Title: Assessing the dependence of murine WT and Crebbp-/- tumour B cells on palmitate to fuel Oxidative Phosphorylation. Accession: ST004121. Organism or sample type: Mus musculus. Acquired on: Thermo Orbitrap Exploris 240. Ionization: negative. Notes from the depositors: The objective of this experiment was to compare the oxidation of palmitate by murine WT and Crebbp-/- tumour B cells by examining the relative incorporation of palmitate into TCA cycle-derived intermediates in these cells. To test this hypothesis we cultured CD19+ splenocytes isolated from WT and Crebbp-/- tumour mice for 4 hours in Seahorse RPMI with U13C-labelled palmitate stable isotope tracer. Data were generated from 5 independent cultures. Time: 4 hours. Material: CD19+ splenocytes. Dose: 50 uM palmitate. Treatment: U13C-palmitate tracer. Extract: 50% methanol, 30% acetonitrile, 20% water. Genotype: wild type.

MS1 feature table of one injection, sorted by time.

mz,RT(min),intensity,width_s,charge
128.010,6.64,3.7e4,16,-
730.668,6.64,3.7e4,8,-
70.946,6.66,4.1e5,21,-
112.999,6.66,4.0e5,17,-
133.052,6.66,2.0e5,13,-
197.973,6.66,1.6e5,22,-
836.009,6.66,1.2e5,11,1
89.970,6.66,1.1e5,23,-
696.664,6.66,1.0e5,17,-
785.003,6.66,9.8e4,10,1
836.675,6.66,9.1e4,12,-
693.336,6.66,8.6e4,11,-
90.019,6.66,8.3e4,30,-
802.005,6.66,7.7e4,9,-
356.983,6.66,6.3e4,19,-
659.997,6.66,6.1e4,15,-
409.986,6.66,5.8e4,13,-
515.992,6.66,5.8e4,8,1
288.877,6.66,5.2e4,15,-
730.003,6.66,4.9e4,7,-
659.057,6.66,4.3e4,22,-
357.981,6.66,4.0e4,19,-
246.982,6.66,3.8e4,16,-
108.920,6.66,3.8e4,24,-
596.496,6.66,3.8e4,10,-
112.986,6.67,3.9e5,17,-
162.982,6.67,2.5e5,15,-
102.020,6.67,2.0e5,17,-
695.998,6.67,1.7e5,15,-
119.035,6.67,1.4e5,28,-
804.002,6.67,7.0e4,7,-
800.674,6.67,6.5e4,16,-
142.051,6.67,5.7e4,48,-
606.328,6.67,4.4e4,11,-
112.015,6.67,4.4e4,52,-
128.035,6.69,5.5e5,20,-
213.077,6.69,1.6e5,21,-
129.056,6.69,1.6e5,58,-
105.019,6.69,1.4e5,18,-
72.993,6.69,8.3e4,20,-
126.020,6.69,4.4e4,37,-
222.080,6.69,4.3e4,30,-
123.048,6.69,3.7e4,15,-
197.093,6.69,3.6e4,25,-
116.035,6.71,1.9e5,23,-
378.134,6.71,1.4e5,10,-
173.046,6.71,1.4e5,139,-
130.889,6.71,8.6e4,7,-
165.034,6.71,6.9e4,7,-
248.061,6.71,6.0e4,8,-
146.867,6.71,6.0e4,26,-
144.870,6.71,5.6e4,5,-
165.021,6.71,5.3e4,5,-
207.072,6.71,4.7e4,4,-
164.039,6.71,4.2e4,7,-
87.009,6.72,6.8e5,34,-
157.037,6.72,6.0e5,5,-
311.912,6.72,4.7e5,6,-
336.898,6.72,4.4e5,5,1
406.902,6.72,1.7e5,5,-
205.075,6.72,1.6e5,5,-
390.886,6.72,1.5e5,5,-
174.947,6.72,1.5e5,5,-
77.016,6.72,1.1e5,19,-
335.902,6.72,1.1e5,6,-
193.013,6.72,1.0e5,5,-
440.872,6.72,9.9e4,4,-
334.913,6.72,9.5e4,4,-
380.905,6.72,8.9e4,5,-
308.010,6.72,8.2e4,7,-
434.892,6.72,7.8e4,4,-
362.103,6.72,4.7e4,7,-
170.046,6.72,4.6e4,37,-
146.046,6.72,4.4e4,31,-
479.888,6.72,3.7e4,4,-
209.934,6.74,6.6e5,8,1
304.016,6.74,5.9e5,6,1
135.030,6.74,4.8e5,14,-
457.145,6.74,3.8e5,9,1
515.104,6.74,3.1e5,7,1
363.971,6.74,2.6e5,6,-
157.051,6.74,2.5e5,95,-
361.974,6.74,2.3e5,6,-
212.928,6.74,2.1e5,6,-
115.040,6.74,2.0e5,80,-
364.889,6.74,1.6e5,9,1
188.093,6.74,1.3e5,6,-
575.059,6.74,1.3e5,6,-
421.930,6.74,1.2e5,6,-
273.101,6.74,1.1e5,7,-
233.924,6.74,1.1e5,7,-
215.092,6.74,9.6e4,46,-
365.968,6.74,9.3e4,5,-
328.169,6.74,9.0e4,6,-
92.035,6.74,8.5e4,22,-
419.933,6.74,7.8e4,6,-
132.954,6.74,7.4e4,6,-
244.023,6.74,7.3e4,7,-
239.004,6.74,7.2e4,7,-
519.097,6.74,7.0e4,6,-
